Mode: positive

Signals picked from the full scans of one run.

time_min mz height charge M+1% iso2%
15.71 763.448 5.6e1 - - -
15.71 841.534 4.4e1 - - -
15.73 141.984 5.5e1 - - -
15.73 841.541 4.3e1 - - -
15.75 594.595 4.2e1 - - -
15.76 182.967 4.8e1 - - -
15.79 395.227 5.8e1 - - -
15.80 594.606 4.3e1 - - -
15.84 578.575 4.3e1 - - -
15.85 580.586 4.9e1 - - -
15.89 564.557 4.5e1 - - -
15.90 143.965 5.5e1 - - -
15.91 101.074 9.1e1 - - -
15.94 284.300 1.4e2 - - -
15.94 578.570 6.3e1 - - -
15.97 604.587 4.3e1 1 62 -
15.97 568.582 4.4e1 - - -
16.02 310.314 6.5e2 1 23 -
16.02 184.988 6.0e1 - - -
16.02 592.597 5.4e1 - - -
16.05 143.965 4.9e1 - - -
16.05 620.627 4.9e1 - - -
16.05 141.986 4.4e1 - - -
16.08 111.522 4.2e1 - - -
16.10 552.555 4.4e1 - - -
16.10 608.612 4.2e1 - - -
16.12 622.630 4.5e1 - - -
16.15 243.890 4.3e1 - - -
16.16 336.332 1.5e2 1 24 -
16.16 580.589 5.7e1 - - -
16.16 338.354 5.6e1 - - -
16.16 564.558 4.2e1 - - -
16.20 592.593 4.6e1 - - -
16.21 144.987 7.6e1 - - -
16.23 580.586 4.4e1 - - -
16.24 578.575 4.6e1 - - -
16.24 606.603 4.8e1 1 47 -
16.26 566.571 4.5e1 - - -
16.26 620.609 4.3e1 - - -
16.32 552.547 4.7e1 - - -
16.33 594.603 4.7e1 - - -
16.38 338.349 5.1e1 - - -
16.38 564.559 4.3e1 - - -
16.40 592.584 4.7e1 - - -
16.40 610.193 6.3e1 - - -
16.41 606.610 4.5e1 - - -
16.53 580.587 4.2e1 - - -
16.57 101.073 1.3e2 - - -
16.59 606.600 4.5e1 - - -
16.60 620.620 4.2e1 - - -
16.62 146.983 4.5e1 - - -
16.65 413.272 7.5e2 1 28 -
16.65 803.555 1.7e2 1 54 -
16.65 149.027 1.5e2 - - -
16.65 279.167 6.3e1 - - -
16.65 167.038 4.6e1 - - -
16.66 391.292 5.1e2 1 29 -
16.66 436.344 4.6e1 - - -
16.67 102.130 4.2e1 - - -
16.68 393.303 2.1e2 - - -
16.70 592.589 4.5e1 - - -
16.81 393.305 4.3e1 - - -
16.94 634.627 4.5e1 - - -
16.98 339.347 1.2e3 - - -
16.99 338.325 2.4e3 - - -
16.99 675.685 2.7e2 1 47 -
16.99 321.323 1.6e2 - - -
16.99 228.200 1.2e2 - - -
16.99 406.332 8.5e1 1 19 -
17.00 250.183 2.6e2 - - -
17.00 340.356 2.0e2 - - -
17.01 312.335 9.2e1 - - -
17.06 634.628 4.5e1 - - -
17.06 632.607 4.4e1 - - -
17.06 594.594 4.3e1 - - -
17.07 552.545 4.4e1 - - -
17.09 606.599 5.1e1 - - -
17.09 610.634 4.5e1 - - -
17.09 566.566 4.4e1 - - -
17.09 590.568 4.3e1 - - -
17.10 622.636 5.1e1 - - -
17.11 750.534 2.9e2 1 56 15
17.11 763.528 1.0e2 - - -
17.11 694.513 7.1e1 - - -
17.11 765.561 6.4e1 - - -
17.11 632.621 4.3e1 - - -
17.12 764.547 1.6e2 1 48 16
17.12 708.528 1.3e2 1 51 -
17.12 742.516 7.2e1 1 47 -
17.12 685.449 1.2e2 - - -
17.12 663.469 9.3e1 1 53 -
17.12 578.569 5.2e1 - - -
17.13 596.610 4.7e1 - - -
17.14 592.585 5.5e1 - - -
17.15 644.616 4.3e1 - - -
17.16 580.585 6.0e1 - - -
17.17 662.661 4.2e1 - - -
17.17 608.619 7.0e1 - - -
17.17 618.600 5.0e1 - - -
17.18 620.616 6.1e1 - - -
17.18 608.601 5.6e1 - - -
17.19 604.585 4.5e1 - - -
17.19 624.636 4.5e1 - - -
17.20 594.605 5.7e1 - - -
17.22 610.633 4.2e1 - - -
17.23 564.550 4.4e1 - - -
17.23 664.682 5.1e1 1 52 -
17.23 582.598 4.7e1 - - -
17.24 564.559 4.2e1 - - -
17.26 622.633 6.1e1 - - -
17.28 620.609 5.2e1 - - -
17.29 443.345 4.3e1 - - -
17.30 566.569 4.7e1 - - -
17.30 564.545 4.3e1 - - -
17.31 578.569 5.7e1 - - -
17.33 607.601 4.2e1 - - -
17.33 606.598 5.4e1 - - -
17.33 610.625 4.7e1 - - -
17.35 596.607 4.4e1 - - -
17.36 630.596 4.3e1 - - -
17.37 618.609 5.6e1 - - -
17.37 632.620 4.7e1 - - -
17.37 649.646 4.2e1 - - -
17.38 604.584 5.1e1 - - -
17.39 636.645 5.2e1 - - -
17.40 622.622 5.2e1 1 65 -
17.41 604.576 5.0e1 - - -
17.42 634.632 5.2e1 - - -
17.42 660.646 4.7e1 - - -
17.43 646.632 4.2e1 - - -
17.44 566.569 5.7e1 - - -
17.44 664.674 4.4e1 - - -
17.45 608.604 5.4e1 - - -
17.47 636.635 6.1e1 - - -
17.47 624.639 4.2e1 - - -
17.48 144.984 6.5e1 - - -
17.49 338.348 6.9e1 - - -
17.49 580.583 4.7e1 - - -
17.50 594.595 5.5e1 - - -
17.50 552.549 5.1e1 - - -
17.50 606.609 5.0e1 - - -
17.50 648.639 4.9e1 - - -
17.51 620.611 5.9e1 1 62 -
17.53 664.668 4.6e1 - - -
17.55 624.645 4.9e1 - - -
17.55 592.587 4.5e1 - - -
17.55 564.550 5.1e1 - - -
17.56 610.621 4.7e1 - - -
17.58 171.188 2.3e2 - - -
17.58 102.130 8.5e1 - - -
17.59 100.115 1.2e2 - - -
17.61 265.970 5.7e1 - - -
17.61 632.608 4.4e1 - - -
17.63 226.958 1.4e2 - - -
17.63 362.939 5.6e1 - - -
17.63 648.644 5.6e1 - - -
17.64 636.650 4.9e1 - - -
17.65 498.914 4.3e1 - - -
17.66 566.898 4.6e1 - - -
17.66 634.630 5.7e1 - - -
17.66 578.567 4.3e1 - - -
17.66 674.644 4.1e1 - - -
17.67 430.928 7.3e1 - - -
17.67 594.604 5.3e1 - - -
17.67 592.589 4.8e1 - - -
17.67 593.587 4.6e1 - - -
17.68 652.643 4.4e1 - - -
17.69 552.551 4.7e1 - - -
17.69 632.624 4.3e1 - - -
17.71 566.569 5.0e1 - - -
17.72 622.619 5.8e1 - - -
17.72 633.612 4.8e1 - - -
17.72 591.563 4.4e1 - - -
17.72 564.553 4.2e1 - - -
17.73 604.583 5.8e1 - - -
17.73 620.624 5.4e1 - - -
17.73 646.623 4.9e1 - - -
17.73 621.615 4.5e1 - - -
17.75 606.600 5.7e1 - - -
17.75 636.631 5.4e1 - - -
17.75 580.583 5.3e1 - - -
17.75 610.630 4.8e1 1 38 -
17.75 618.590 4.4e1 - - -
17.76 664.670 4.9e1 - - -
17.77 590.565 4.7e1 - - -
17.77 103.959 1.4e2 - - -
17.77 632.617 4.5e1 - - -
17.77 617.581 4.3e1 - - -
17.78 596.618 5.1e1 - - -
17.79 144.984 3.9e2 - - -
17.79 146.984 2.3e2 - - -
17.80 486.836 5.6e1 - - -
17.81 490.823 7.3e2 1 27 -
17.81 453.794 6.9e2 - - -
17.81 494.818 4.1e2 - - -
17.81 459.836 4.4e1 - - -
17.82 149.957 3.2e2 - - -
17.82 303.890 2.0e2 - - -
17.82 449.802 1.9e2 - - -
17.82 115.968 1.2e2 - - -
17.82 102.510 8.5e1 - - -
17.82 117.964 5.1e1 - - -
17.82 183.972 4.6e1 - - -
17.82 104.507 4.4e1 - - -
17.83 243.892 1.5e2 - - -
17.83 137.971 5.1e1 - - -
17.83 121.961 5.0e1 - - -
17.84 270.895 9.8e1 - - -
17.85 169.979 6.0e1 - - -
17.85 159.973 5.4e1 - - -
17.88 241.889 4.9e2 - - -
17.88 282.918 1.1e2 - - -
17.88 313.824 6.1e1 - - -
17.88 213.894 8.5e1 - - -
17.88 172.963 8.4e1 - - -
17.88 274.864 5.7e1 - - -
17.88 253.914 4.3e1 - - -
17.89 131.934 8.4e1 - - -
17.91 199.987 4.8e1 - - -
17.93 110.020 2.1e2 - - -
17.93 156.971 4.3e1 - - -
17.94 130.970 2.5e2 1 12 -
17.94 154.994 1.8e2 - - -
17.94 128.956 1.7e2 - - -
17.94 169.983 5.7e1 - - -
17.94 182.988 1.8e2 - - -
17.95 158.964 4.3e2 - - -
17.95 111.984 1.0e2 - - -
17.95 453.795 7.9e1 - - -
17.95 304.899 4.2e1 - - -
17.96 171.997 6.3e1 - - -
17.97 408.800 8.1e1 - - -
17.98 159.972 7.4e1 1 17 -
17.99 139.971 7.3e1 - - -
17.99 147.973 7.3e1 - - -
18.01 258.893 1.7e2 - - -
18.03 111.979 1.0e2 - - -
18.05 113.963 5.9e2 - - -
18.05 142.964 6.5e1 - - -
18.05 287.896 1.4e2 - - -
18.07 408.800 7.4e1 - - -
18.08 141.959 6.2e2 - - -
18.08 114.971 6.8e1 - - -
18.10 246.868 1.9e2 - - -
18.10 142.967 7.5e1 - - -
18.13 363.797 6.0e1 - - -
18.16 143.964 4.6e1 - - -
18.25 114.971 4.4e1 - - -
18.26 246.867 9.1e1 - - -
18.35 246.871 6.2e1 - - -
18.43 246.872 4.6e1 - - -
18.43 143.965 4.5e1 - - -
18.45 186.965 4.5e1 - - -
18.48 186.962 4.2e1 - - -
18.53 130.968 4.9e1 - - -
18.60 128.955 4.8e1 - - -
18.64 158.966 9.5e1 - - -
18.78 118.949 4.6e1 - - -
18.92 130.973 4.2e1 - - -
19.35 128.956 4.2e1 - - -
